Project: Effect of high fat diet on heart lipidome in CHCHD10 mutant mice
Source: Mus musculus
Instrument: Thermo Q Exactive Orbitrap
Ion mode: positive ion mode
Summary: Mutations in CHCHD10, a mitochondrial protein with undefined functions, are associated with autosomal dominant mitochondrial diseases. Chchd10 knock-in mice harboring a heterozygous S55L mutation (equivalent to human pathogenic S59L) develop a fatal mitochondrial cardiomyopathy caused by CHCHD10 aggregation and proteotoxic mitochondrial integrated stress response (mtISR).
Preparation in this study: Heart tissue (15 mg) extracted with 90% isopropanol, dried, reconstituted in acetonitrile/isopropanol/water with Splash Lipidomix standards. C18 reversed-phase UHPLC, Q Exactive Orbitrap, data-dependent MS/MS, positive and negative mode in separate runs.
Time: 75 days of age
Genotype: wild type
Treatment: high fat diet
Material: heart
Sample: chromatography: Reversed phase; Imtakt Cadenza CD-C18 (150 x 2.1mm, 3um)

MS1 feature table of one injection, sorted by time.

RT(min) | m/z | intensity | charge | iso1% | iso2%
8.38 | 902.3938 | 5.8e6 | 1 | 57 | 18
8.38 | 930.4252 | 3.4e6 | 1 | 62 | 20
8.38 | 907.3490 | 2.9e6 | 1 | 52 | 17
8.38 | 986.4877 | 1.7e6 | 1 | 70 | 20
8.38 | 923.3230 | 1.0e6 | 1 | 62 | 22
8.38 | 972.4723 | 9.3e5 | 1 | 65 | 19
8.38 | 677.3955 | 5.4e5 | 1 | 42 | 8
8.38 | 929.4050 | 4.6e5 | - | - | -
8.38 | 563.3491 | 3.5e5 | 1 | 30 | -
8.38 | 944.4412 | 3.2e5 | 1 | 54 | 18
8.38 | 943.4202 | 2.7e5 | - | - | -
8.38 | 958.4567 | 2.6e5 | 1 | 64 | 22
8.40 | 640.4990 | 6.3e5 | 1 | 40 | -
8.42 | 790.5586 | 5.5e5 | 1 | 46 | -
8.44 | 569.4020 | 2.9e5 | 1 | 38 | -
8.46 | 494.4048 | 3.8e5 | 1 | 33 | -
8.48 | 822.5934 | 9.3e5 | 1 | 48 | 16
8.48 | 757.6477 | 5.6e5 | 1 | 45 | -
8.48 | 448.2961 | 5.1e5 | 1 | 24 | -
8.48 | 516.2840 | 2.6e5 | 1 | 17 | -
8.50 | 466.3290 | 4.0e6 | 1 | 27 | 4
8.50 | 386.3254 | 2.0e6 | 1 | 24 | -
8.50 | 488.3108 | 9.9e5 | 1 | 28 | 4
8.50 | 510.2931 | 4.3e5 | 1 | 35 | -
8.50 | 836.6003 | 3.1e5 | 1 | 46 | -
8.50 | 402.2995 | 2.8e5 | 1 | 27 | -
8.50 | 417.2550 | 2.4e5 | 1 | 26 | -
8.52 | 536.1653 | 2.5e5 | 1 | 43 | -
8.60 | 596.4732 | 5.7e5 | 1 | 33 | 7
8.62 | 520.4211 | 5.7e6 | 1 | 31 | 6
8.62 | 503.3943 | 3.6e5 | 1 | 29 | -
8.62 | 548.4523 | 3.1e5 | 1 | 31 | -
8.66 | 778.5677 | 5.2e5 | 1 | 46 | 11
8.68 | 326.3781 | 2.5e6 | 1 | 24 | 3
8.75 | 628.1951 | 6.1e5 | 1 | 57 | 41
8.75 | 424.2824 | 2.4e5 | 1 | 24 | -
8.77 | 312.3625 | 1.6e6 | 1 | 23 | 3
8.77 | 790.5595 | 5.7e5 | 1 | 49 | 13
8.77 | 431.3844 | 5.3e5 | 1 | 26 | -
8.77 | 408.3085 | 4.8e5 | 1 | 28 | -
